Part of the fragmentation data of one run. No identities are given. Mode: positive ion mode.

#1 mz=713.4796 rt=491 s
[119.0855, 100],[105.0684, 96],[145.1006, 89],[209.1325, 65],[133.0983, 58],[157.1021, 54],[159.1167, 50],[173.1316, 48],[121.0972, 48],[135.1159, 35],[195.1178, 34],[107.0849, 33],[197.1324, 32],[171.1138, 31]

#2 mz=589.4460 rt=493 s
[589.4430, 100],[127.0351, 2],[156.0742, 2],[186.0824, 2],[177.0916, 2],[199.0895, 2],[309.3194, 2],[111.0379, 1],[337.1559, 1],[215.0931, 1],[163.0741, 1],[311.3109, 1],[463.3069, 1],[587.4573, 1]

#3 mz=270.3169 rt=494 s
[270.3169, 100],[186.2225, 14],[184.1987, 4],[226.2554, 3],[187.2301, 3],[102.1234, 2],[125.1171, 1],[103.1224, 1],[100.1121, 1]

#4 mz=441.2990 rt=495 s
[441.3018, 100],[340.3237, 78],[283.2654, 49],[341.3282, 18],[300.2905, 15],[315.1606, 14],[284.2690, 13],[384.3386, 10],[439.3777, 9],[102.0900, 7],[342.3294, 5],[316.1494, 5],[123.1177, 4],[285.2779, 4]

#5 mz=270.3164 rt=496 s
[270.3178, 100],[186.2219, 12],[187.2209, 3],[102.1252, 2],[226.2440, 1],[184.2048, 1],[135.1198, 1],[136.0571, 1]

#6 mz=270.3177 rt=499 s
[270.3170, 100],[186.2211, 15],[184.2088, 3],[226.2518, 3],[102.1256, 2],[103.1225, 1],[125.0571, 1],[187.2319, 1]

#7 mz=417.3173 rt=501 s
[119.0834, 100],[149.0229, 91],[105.0698, 73],[107.0826, 52],[145.1006, 49],[91.0524, 48],[159.1130, 47],[133.0982, 46],[131.0867, 41],[147.1123, 35],[143.0866, 34],[123.1144, 33],[157.1030, 32],[414.3746, 29]

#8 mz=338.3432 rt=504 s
[338.3432, 100],[296.3308, 36],[97.0917, 26],[107.0805, 24],[93.0651, 19],[321.3182, 18],[304.3190, 17],[95.0803, 16],[125.0990, 16],[163.1522, 15],[111.0741, 13],[303.2971, 13],[121.1144, 13],[279.2677, 12]

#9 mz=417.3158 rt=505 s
[415.2963, 100],[340.3234, 86],[414.3134, 70],[149.0204, 63],[133.0975, 58],[202.1126, 54],[177.0851, 52],[369.3713, 51],[283.2697, 50],[107.0725, 46],[273.1768, 46],[105.0635, 44],[95.0869, 41],[157.0970, 40]

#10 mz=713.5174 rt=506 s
[713.5193, 100],[711.5333, 15],[143.0872, 11],[105.0729, 10],[426.2483, 9],[710.4915, 9],[227.1943, 9],[121.1004, 8],[157.0988, 8],[209.1531, 8],[340.3153, 8],[175.1418, 7],[200.2503, 7],[225.0462, 7]

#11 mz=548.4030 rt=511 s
[133.1001, 100],[157.1012, 75],[171.1179, 48],[173.1345, 45],[143.0851, 43],[145.0998, 39],[209.1327, 36],[221.1325, 34],[159.1154, 32],[156.0902, 28],[223.1447, 28],[169.1021, 27],[195.1149, 27],[119.0833, 26]

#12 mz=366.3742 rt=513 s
[366.3783, 100],[121.0989, 94],[331.3338, 83],[349.3395, 83],[135.1098, 56],[107.0831, 42],[142.1309, 35],[111.0795, 34],[95.0869, 31],[364.3469, 30],[97.0963, 28],[149.1308, 28],[100.0732, 27],[109.1006, 27]

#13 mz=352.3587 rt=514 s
[352.3571, 100],[170.1583, 1],[349.1870, 1],[173.0807, 1],[156.1330, 1],[142.1141, 1],[298.3392, 1]

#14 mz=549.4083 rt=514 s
[133.0991, 100],[157.0995, 75],[145.1004, 57],[119.0836, 55],[173.1291, 48],[171.1149, 46],[211.1492, 45],[184.1259, 43],[143.0828, 42],[109.0982, 39],[209.1379, 38],[223.1488, 34],[158.1052, 30],[169.1011, 27]

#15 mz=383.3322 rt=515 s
[340.3568, 100],[121.0627, 31],[341.3603, 29],[116.1093, 8],[381.3086, 8],[147.0769, 6],[228.2290, 6],[161.0967, 5],[175.1188, 5],[342.3541, 5],[130.1571, 5],[341.2196, 5],[139.0594, 4],[214.2183, 3]

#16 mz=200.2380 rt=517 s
[200.2370, 100],[120.0537, 76],[116.1427, 31],[114.1263, 9],[157.1771, 8],[157.0918, 7],[102.0975, 5]

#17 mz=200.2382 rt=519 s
[200.2358, 100],[116.1421, 43],[120.0553, 38],[182.0730, 5],[114.1295, 4],[156.1877, 4]

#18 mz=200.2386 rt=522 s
[200.2383, 100],[120.0569, 55],[116.1401, 34],[114.1352, 10],[102.0917, 7],[139.0827, 6],[141.1292, 5],[122.0655, 4]

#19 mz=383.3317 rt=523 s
[383.3309, 100],[247.2423, 22],[340.3690, 14],[161.0957, 12],[95.0798, 11],[171.1161, 8],[163.1254, 7],[157.1021, 7],[261.2589, 6],[131.0757, 6],[175.1137, 6],[211.1530, 6],[93.0684, 6],[189.1276, 6]

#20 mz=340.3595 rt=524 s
[109.0969, 100],[283.2632, 77],[256.2658, 66],[296.3145, 59]

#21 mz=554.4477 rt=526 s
[157.0996, 100],[551.3619, 96],[119.0840, 80],[133.0990, 78],[145.1020, 72],[105.0681, 68],[551.6340, 63],[340.3197, 63],[109.1008, 60],[91.0543, 53],[195.1149, 49],[171.1186, 48],[209.1359, 47],[93.0658, 42]

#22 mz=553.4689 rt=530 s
[551.3557, 100],[550.6326, 79],[551.6281, 50],[340.3249, 28],[105.0656, 20],[145.0973, 20],[283.2662, 19],[93.0672, 16],[109.0973, 15],[199.1467, 14],[133.1062, 13],[119.0896, 13],[265.1883, 12],[146.0996, 11]

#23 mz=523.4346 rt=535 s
[523.4337, 100],[521.3279, 1],[270.3250, 1],[520.5692, 1],[520.3271, 1]

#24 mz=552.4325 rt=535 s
[133.0993, 100],[119.0833, 99],[105.0681, 91],[157.1004, 80],[145.0999, 71],[107.0825, 61],[209.1327, 58],[550.6270, 56],[197.1335, 55],[121.1022, 53],[143.0841, 46],[211.1479, 44],[169.1014, 43],[159.1169, 41]

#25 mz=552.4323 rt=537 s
[119.0845, 100],[105.0683, 85],[157.1019, 82],[197.1291, 74],[550.6312, 67],[133.0995, 64],[145.1012, 64],[549.4423, 63],[171.1176, 60],[209.1339, 54],[143.0844, 49],[121.0998, 44],[223.1472, 43],[183.1156, 40]

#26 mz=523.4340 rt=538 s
[523.4325, 100],[521.3214, 3],[270.3177, 3],[298.3502, 2],[237.1016, 2],[520.5685, 1],[283.2665, 1],[299.3574, 1],[271.3195, 1],[268.2976, 1],[520.3088, 1],[228.2136, 1],[489.3238, 1]

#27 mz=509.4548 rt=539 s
[509.4575, 100],[248.1647, 44],[507.3306, 35],[136.0381, 25],[132.0813, 19],[398.1869, 7],[249.1737, 5],[341.2632, 2],[307.2910, 2],[118.0549, 2],[117.0598, 2],[256.2623, 2],[505.3114, 2],[250.1908, 1]

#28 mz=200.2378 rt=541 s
[200.2360, 100],[116.1404, 61],[120.0553, 53]

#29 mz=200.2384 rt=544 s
[200.2377, 100],[120.0534, 50],[116.1429, 35],[102.0912, 12],[117.1512, 6],[156.1745, 6],[114.1284, 5]

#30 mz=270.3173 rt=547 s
[270.3198, 100],[186.2209, 13],[102.1264, 4],[184.2006, 1],[230.1370, 1],[268.2711, 1],[187.2125, 1],[226.2539, 1],[115.0402, 1],[254.2374, 1],[109.1091, 1],[227.2570, 1]

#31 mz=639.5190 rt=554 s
[639.5149, 100],[283.2633, 3],[637.5065, 3],[312.3064, 2],[256.2318, 1],[311.3030, 1],[391.3036, 1],[336.2263, 1],[227.1991, 1],[284.2778, 1],[313.2860, 1]

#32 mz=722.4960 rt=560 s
[495.2700, 100],[551.3309, 73],[607.3932, 36],[496.2713, 32],[552.3347, 25],[685.4391, 24],[439.2053, 24],[608.3940, 17],[383.1447, 11],[440.2128, 8],[553.3360, 7],[497.2726, 6],[327.0821, 6],[686.4424, 5]

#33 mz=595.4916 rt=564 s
[595.4905, 100],[593.4604, 11],[178.1652, 7],[185.1422, 5],[310.3192, 5],[312.3221, 5],[311.2952, 5],[183.1257, 4],[309.3620, 4],[327.3281, 4],[221.2205, 4],[592.4716, 3],[282.2779, 3],[340.3529, 3]

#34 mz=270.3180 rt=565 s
[270.3177, 100],[186.2222, 13],[184.2041, 3],[102.1264, 2],[226.2518, 2],[187.2259, 1],[170.1895, 1],[103.1256, 1],[114.1294, 1],[158.1927, 1]

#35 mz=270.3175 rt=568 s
[270.3181, 100],[186.2221, 12],[102.1277, 3],[187.2294, 2],[184.2101, 1],[229.1195, 1],[268.2637, 1],[145.0921, 1],[185.2215, 1],[210.0932, 1],[100.1093, 1]

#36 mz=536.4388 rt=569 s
[282.2828, 100],[283.2876, 30],[119.0842, 27],[299.3070, 22],[107.0830, 22],[281.3003, 21],[105.0675, 21],[93.0655, 20],[133.1003, 19],[221.1395, 19],[145.1009, 17],[121.1007, 16],[185.1352, 14],[209.1310, 14]

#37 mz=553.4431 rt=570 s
[551.4648, 100],[550.6281, 37],[551.6351, 16],[340.3246, 7],[109.1019, 4],[298.3554, 4],[157.1003, 4],[223.1385, 4],[119.0852, 4],[341.3333, 4],[147.1176, 3],[453.3256, 3],[93.0648, 3]

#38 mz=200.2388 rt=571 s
[200.2393, 100],[120.0565, 66],[116.1414, 31],[102.0874, 13],[117.1440, 8],[114.1242, 7],[84.0741, 7],[146.0833, 4],[115.1326, 4]

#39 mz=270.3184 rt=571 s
[270.3169, 100],[186.2207, 13],[187.2238, 2],[184.2110, 2],[102.1253, 2],[119.0817, 1],[226.2568, 1],[137.0414, 1],[227.2608, 1],[268.2860, 1]

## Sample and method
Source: Actinomycetes
MS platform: micrOTOF II
Run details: method: micrOTOF II
Data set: Marine Actino coculture replicates
